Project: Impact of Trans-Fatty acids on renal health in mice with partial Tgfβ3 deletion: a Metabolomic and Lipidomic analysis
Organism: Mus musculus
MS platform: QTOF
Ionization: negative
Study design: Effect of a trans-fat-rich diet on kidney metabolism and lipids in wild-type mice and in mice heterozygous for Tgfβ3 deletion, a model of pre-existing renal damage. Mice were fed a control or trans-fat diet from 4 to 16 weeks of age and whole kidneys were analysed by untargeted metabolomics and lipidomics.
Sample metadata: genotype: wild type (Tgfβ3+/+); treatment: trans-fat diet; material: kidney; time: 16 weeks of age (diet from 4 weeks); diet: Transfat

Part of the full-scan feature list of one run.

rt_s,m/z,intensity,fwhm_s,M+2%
2015,143.865,8.5e3,5,-
2015,122.894,8.2e3,6,-
2015,144.871,7.8e3,5,-
2015,293.180,7.3e3,14,-
2015,309.175,6.7e3,13,-
2015,238.858,5.7e3,5,-
2015,170.871,4.6e3,10,-
2015,297.153,3.9e3,16,-
2015,233.861,3.9e3,5,-
2015,172.866,3.7e3,36,-
2016,630.960,2.0e4,55,-
2016,744.952,1.9e4,58,-
2016,126.881,1.7e4,10,-
2016,680.957,1.5e4,15,-
2016,181.926,1.3e4,10,-
2016,289.906,1.2e4,5,-
2016,128.877,1.2e4,10,-
2016,180.917,9.0e3,10,-
2016,291.903,8.2e3,4,-
2016,123.878,8.2e3,5,-
2016,200.864,8.1e3,5,-
2016,363.925,8.0e3,5,76
2016,99.926,6.4e3,42,-
2016,216.894,5.8e3,5,-
2016,202.860,5.4e3,5,-
2016,183.923,4.4e3,9,-
2017,373.954,1.6e4,10,43
2017,794.949,1.4e4,62,-
2017,730.954,9.1e3,63,-
2017,254.937,9.0e3,10,41
2017,339.200,8.2e3,11,-
2017,299.935,8.2e3,10,54
2017,225.916,7.6e3,10,-
2017,328.957,6.1e3,11,-
2021,174.878,6.5e3,65,-
2021,116.929,4.5e3,56,-
2022,206.988,7.5e3,8,-
2024,130.889,4.3e3,65,-
2026,192.993,8.3e3,75,-
2027,166.995,4.1e3,88,-
2028,136.984,4.2e4,142,-
2028,180.974,4.0e4,147,-
2029,352.856,1.7e4,81,-
2029,110.984,1.3e4,180,-
2029,191.955,7.2e3,118,-
2030,154.975,1.2e4,256,-
2031,235.944,1.6e4,133,-
2032,154.991,4.7e3,17,-
2034,147.965,9.9e3,132,-
2034,236.953,6.7e3,44,-
2035,108.989,5.1e3,159,-
2036,155.989,4.4e3,23,-
2050,235.926,3.8e3,10,-
2068,530.967,4.2e3,40,-
2074,248.081,4.2e3,66,-
2108,154.991,3.8e3,28,-
2391,121.029,3.8e3,9,-
2393,213.056,5.5e3,8,-
